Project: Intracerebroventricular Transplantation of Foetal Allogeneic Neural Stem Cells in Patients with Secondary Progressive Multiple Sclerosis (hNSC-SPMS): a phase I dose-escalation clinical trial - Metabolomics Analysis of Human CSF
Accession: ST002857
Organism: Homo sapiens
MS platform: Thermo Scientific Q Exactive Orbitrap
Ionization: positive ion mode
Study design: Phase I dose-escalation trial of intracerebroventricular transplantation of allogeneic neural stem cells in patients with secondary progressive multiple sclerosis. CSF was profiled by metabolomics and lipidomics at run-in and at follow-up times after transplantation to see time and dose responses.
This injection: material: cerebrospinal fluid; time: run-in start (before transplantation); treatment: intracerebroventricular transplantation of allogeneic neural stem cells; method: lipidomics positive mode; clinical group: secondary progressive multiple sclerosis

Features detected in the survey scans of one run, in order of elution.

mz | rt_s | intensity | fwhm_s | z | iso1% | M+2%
612.217 | 129 | 1.3e5 | 9 | - | - | -
819.236 | 129 | 1.2e5 | 7 | - | - | -
280.162 | 129 | 1.1e5 | 4 | - | - | -
597.114 | 129 | 1.0e5 | 27 | - | - | -
610.239 | 130 | 1.5e5 | 7 | 1 | 53 | -
478.388 | 130 | 1.4e5 | 9 | - | - | -
393.291 | 130 | 1.3e5 | 6 | - | - | -
563.165 | 130 | 9.0e4 | 11 | - | - | -
369.371 | 130 | 7.4e4 | 9 | - | - | -
323.006 | 130 | 6.8e4 | 11 | - | - | -
288.079 | 130 | 6.4e4 | 5 | - | - | -
167.048 | 130 | 4.9e4 | 16 | - | - | -
263.134 | 130 | 4.4e4 | 26 | - | - | -
554.534 | 131 | 1.8e5 | 7 | - | - | -
555.539 | 131 | 1.4e5 | 6 | - | - | -
267.998 | 131 | 1.4e5 | 10 | - | - | -
226.046 | 131 | 1.3e5 | 12 | - | - | -
339.039 | 131 | 1.3e5 | 7 | - | - | -
372.304 | 131 | 1.1e5 | 7 | - | - | -
553.822 | 131 | 1.0e5 | 7 | - | - | -
619.140 | 131 | 9.5e4 | 9 | - | - | -
266.990 | 131 | 9.3e4 | 16 | - | - | -
336.326 | 131 | 8.1e4 | 10 | - | - | -
329.035 | 131 | 7.4e4 | 10 | - | - | -
341.004 | 131 | 6.9e4 | 19 | - | - | -
372.843 | 131 | 6.8e4 | 9 | - | - | -
327.057 | 131 | 6.4e4 | 10 | - | - | -
250.967 | 131 | 6.3e4 | 9 | - | - | -
133.013 | 131 | 6.2e4 | 7 | - | - | -
221.084 | 131 | 6.2e4 | 12 | - | - | -
285.125 | 131 | 5.4e4 | 11 | - | - | -
135.080 | 131 | 3.8e4 | 11 | - | - | -
491.035 | 132 | 1.1e5 | 9 | - | - | -
554.545 | 132 | 8.5e4 | 11 | - | - | -
274.274 | 132 | 5.7e4 | 10 | - | - | -
239.149 | 134 | 4.4e4 | 10 | - | - | -
572.149 | 135 | 8.2e4 | 9 | - | - | -
172.133 | 135 | 5.6e4 | 73 | - | - | -
269.211 | 135 | 5.5e4 | 45 | - | - | -
644.188 | 136 | 1.2e5 | 6 | - | - | -
139.123 | 136 | 4.2e4 | 16 | - | - | -
238.078 | 137 | 2.1e5 | 5 | - | - | -
535.200 | 137 | 2.0e5 | 5 | - | - | -
181.071 | 137 | 1.6e5 | 6 | - | - | -
239.076 | 137 | 1.5e5 | 6 | - | - | -
545.080 | 137 | 1.3e5 | 7 | 1 | 48 | -
522.204 | 137 | 9.4e4 | 6 | - | - | -
360.323 | 137 | 8.5e4 | 5 | - | - | -
163.060 | 137 | 7.4e4 | 9 | - | - | -
444.380 | 137 | 5.6e4 | 6 | - | - | -
747.215 | 137 | 5.2e4 | 9 | - | - | -
689.162 | 139 | 1.7e5 | 6 | - | - | -
709.145 | 139 | 1.5e5 | 7 | 1 | 55 | 54
489.055 | 139 | 7.2e4 | 15 | - | - | -
358.050 | 139 | 3.6e4 | 6 | - | - | -
228.196 | 140 | 1.3e5 | 11 | - | - | -
401.075 | 141 | 2.4e5 | 7 | 1 | 37 | -
695.094 | 141 | 2.1e5 | 10 | 1 | 55 | -
344.976 | 141 | 2.0e5 | 6 | - | - | -
947.235 | 141 | 2.0e5 | 5 | 1 | 72 | 60
382.044 | 141 | 1.8e5 | 7 | - | - | -
475.185 | 141 | 1.7e5 | 6 | - | - | -
433.047 | 141 | 1.6e5 | 7 | - | - | -
523.068 | 141 | 1.4e5 | 5 | - | - | -
567.118 | 141 | 1.4e5 | 9 | - | - | -
491.125 | 141 | 1.3e5 | 6 | - | - | -
627.161 | 141 | 1.3e5 | 9 | - | - | -
655.103 | 141 | 1.3e5 | 10 | 1 | 59 | -
419.316 | 141 | 1.2e5 | 7 | - | - | -
433.083 | 141 | 1.1e5 | 7 | - | - | -
433.065 | 141 | 1.1e5 | 10 | - | - | -
361.007 | 141 | 1.1e5 | 7 | - | - | -
419.085 | 141 | 9.7e4 | 7 | - | - | -
589.099 | 141 | 8.9e4 | 6 | - | - | -
646.208 | 141 | 8.3e4 | 5 | - | - | -
583.082 | 141 | 5.9e4 | 7 | - | - | -
449.080 | 141 | 5.7e4 | 10 | - | - | -
419.031 | 141 | 5.7e4 | 5 | - | - | -
342.997 | 141 | 5.4e4 | 7 | - | - | -
585.113 | 141 | 5.0e4 | 7 | - | - | -
168.102 | 141 | 3.2e4 | 11 | - | - | -
415.341 | 142 | 8.3e4 | 7 | - | - | -
408.117 | 142 | 5.7e4 | 26 | - | - | -
370.901 | 142 | 4.3e4 | 7 | - | - | -
655.131 | 144 | 1.9e5 | 7 | 1 | 65 | 50
173.129 | 144 | 4.4e4 | 71 | - | - | -
417.016 | 144 | 4.2e4 | 6 | - | - | -
610.181 | 144 | 4.2e4 | 6 | - | - | -
482.405 | 144 | 3.5e4 | 148 | - | - | -
781.188 | 145 | 1.6e5 | 5 | - | - | -
684.257 | 145 | 7.3e4 | 10 | - | - | -
627.765 | 146 | 6.5e4 | 11 | - | - | -
310.310 | 147 | 1.6e5 | 10 | - | - | -
779.210 | 147 | 1.3e5 | 5 | - | - | -
820.235 | 147 | 9.6e4 | 5 | - | - | -
718.208 | 147 | 5.9e4 | 5 | - | - | -
341.305 | 147 | 5.0e4 | 13 | - | - | -
745.156 | 147 | 4.0e4 | 5 | - | - | -
598.201 | 147 | 2.9e4 | 10 | - | - | -
819.237 | 149 | 9.9e4 | 4 | - | - | -
381.297 | 149 | 7.3e4 | 8 | - | - | -
598.114 | 149 | 5.7e4 | 19 | - | - | -
599.113 | 149 | 4.1e4 | 19 | - | - | -
337.075 | 149 | 2.9e4 | 28 | - | - | -
447.347 | 150 | 1.4e5 | 9 | 1 | 34 | -
596.223 | 150 | 1.2e5 | 9 | 1 | 47 | -
655.168 | 150 | 7.2e4 | 5 | - | - | -
589.122 | 150 | 7.2e4 | 5 | - | - | -
583.206 | 150 | 3.8e4 | 5 | - | - | -
521.183 | 150 | 3.8e4 | 35 | - | - | -
228.160 | 150 | 3.2e4 | 50 | - | - | -
399.347 | 150 | 2.8e4 | 35 | - | - | -
716.228 | 151 | 1.8e5 | 8 | 1 | 63 | -
507.157 | 151 | 1.1e5 | 8 | 1 | 32 | -
506.105 | 151 | 5.2e4 | 6 | - | - | -
489.056 | 151 | 3.2e4 | 13 | - | - | -
450.097 | 151 | 3.1e4 | 5 | - | - | -
580.105 | 152 | 1.6e5 | 10 | - | - | -
507.066 | 152 | 1.6e5 | 6 | 1 | 37 | -
651.102 | 152 | 1.5e5 | 6 | - | - | -
491.035 | 152 | 1.3e5 | 8 | 1 | 45 | -
581.103 | 152 | 1.0e5 | 10 | 1 | 29 | -
850.251 | 152 | 1.0e5 | 4 | 1 | 75 | -
579.196 | 152 | 8.8e4 | 8 | - | - | -
891.277 | 152 | 8.8e4 | 4 | - | - | -
261.148 | 152 | 7.9e4 | 11 | - | - | -
700.252 | 152 | 7.7e4 | 5 | - | - | -
803.542 | 152 | 7.3e4 | 6 | - | - | -
840.156 | 152 | 6.6e4 | 10 | 1 | 67 | 66
580.196 | 152 | 5.8e4 | 10 | - | - | -
639.161 | 152 | 5.2e4 | 8 | - | - | -
336.326 | 152 | 5.1e4 | 10 | - | - | -
492.405 | 152 | 5.0e4 | 9 | - | - | -
562.129 | 152 | 3.5e4 | 8 | - | - | -
190.050 | 152 | 2.9e4 | 8 | - | - | -
273.167 | 152 | 2.6e4 | 56 | - | - | -
730.245 | 154 | 1.7e5 | 6 | 1 | 73 | 43
429.240 | 154 | 1.7e5 | 10 | 1 | 29 | -
651.144 | 154 | 8.4e4 | 6 | - | - | -
436.342 | 154 | 7.9e4 | 9 | - | - | -
652.146 | 154 | 6.6e4 | 4 | - | - | -
695.138 | 154 | 6.2e4 | 23 | - | - | -
912.196 | 154 | 4.1e4 | 5 | - | - | -
464.373 | 154 | 3.7e4 | 10 | - | - | -
313.144 | 154 | 2.3e4 | 139 | - | - | -
673.113 | 155 | 6.4e4 | 5 | - | - | -
259.190 | 155 | 6.1e4 | 9 | - | - | -
438.379 | 155 | 3.2e4 | 44 | - | - | -
247.167 | 155 | 2.6e4 | 69 | - | - | -
211.144 | 155 | 2.4e4 | 72 | - | - | -
893.254 | 156 | 4.1e4 | 5 | - | - | -
852.227 | 156 | 4.0e4 | 9 | - | - | -
853.228 | 156 | 3.7e4 | 8 | - | - | -
329.007 | 156 | 3.7e4 | 30 | - | - | -
495.270 | 156 | 3.1e4 | 10 | - | - | -
729.187 | 159 | 5.0e4 | 7 | - | - | -
312.326 | 159 | 5.0e4 | 12 | - | - | -
672.218 | 159 | 3.0e4 | 25 | - | - | -
302.058 | 159 | 2.3e4 | 46 | - | - | -
360.324 | 160 | 1.9e5 | 8 | 1 | 26 | -
669.154 | 160 | 1.3e5 | 7 | 1 | 48 | 44
321.315 | 160 | 8.4e4 | 9 | - | - | -
647.165 | 160 | 4.0e4 | 5 | - | - | -
396.395 | 160 | 2.4e4 | 9 | - | - | -
368.425 | 161 | 4.3e4 | 14 | - | - | -
262.982 | 161 | 4.1e4 | 52 | - | - | -
741.194 | 161 | 3.4e4 | 7 | - | - | -
477.369 | 161 | 2.3e4 | 7 | - | - | -
419.316 | 163 | 1.1e5 | 13 | 1 | 32 | -
781.189 | 163 | 1.1e5 | 8 | 1 | 77 | 53
780.190 | 163 | 1.0e5 | 9 | - | - | -
441.297 | 163 | 2.2e4 | 7 | - | - | -
261.131 | 163 | 2.1e4 | 52 | - | - | -
344.985 | 163 | 2.0e4 | 23 | - | - | -
250.178 | 163 | 1.8e4 | 27 | - | - | -
822.217 | 164 | 2.3e4 | 7 | - | - | -
452.395 | 164 | 1.6e4 | 30 | - | - | -
170.165 | 164 | 1.5e4 | 25 | - | - | -
614.164 | 165 | 2.8e4 | 17 | - | - | -
154.098 | 165 | 1.7e4 | 37 | - | - | -
168.113 | 165 | 1.4e4 | 16 | - | - | -
366.373 | 167 | 9.9e4 | 13 | 1 | 25 | -
745.153 | 167 | 4.7e4 | 13 | - | - | -
746.153 | 167 | 4.5e4 | 9 | 1 | 74 | -
803.207 | 167 | 4.2e4 | 8 | 1 | 81 | -
433.332 | 167 | 3.2e4 | 12 | - | - | -
171.113 | 167 | 1.8e4 | 46 | - | - | -
614.484 | 167 | 1.3e4 | 12 | - | - | -
767.135 | 168 | 2.8e4 | 7 | - | - | -
598.200 | 168 | 1.9e4 | 16 | - | - | -
570.458 | 168 | 1.8e4 | 16 | - | - | -
156.102 | 168 | 1.5e4 | 12 | - | - | -
716.229 | 169 | 1.6e5 | 7 | 1 | 59 | 39
891.278 | 169 | 1.5e5 | 5 | 1 | 82 | 72
850.251 | 169 | 1.2e5 | 5 | 1 | 82 | 74
757.256 | 169 | 8.5e4 | 7 | 1 | 66 | -
473.265 | 169 | 4.7e4 | 60 | - | - | -
953.224 | 169 | 4.2e4 | 10 | 1 | 82 | 85
445.234 | 169 | 1.4e4 | 8 | - | - | -
912.197 | 171 | 5.2e4 | 9 | 1 | 71 | 65
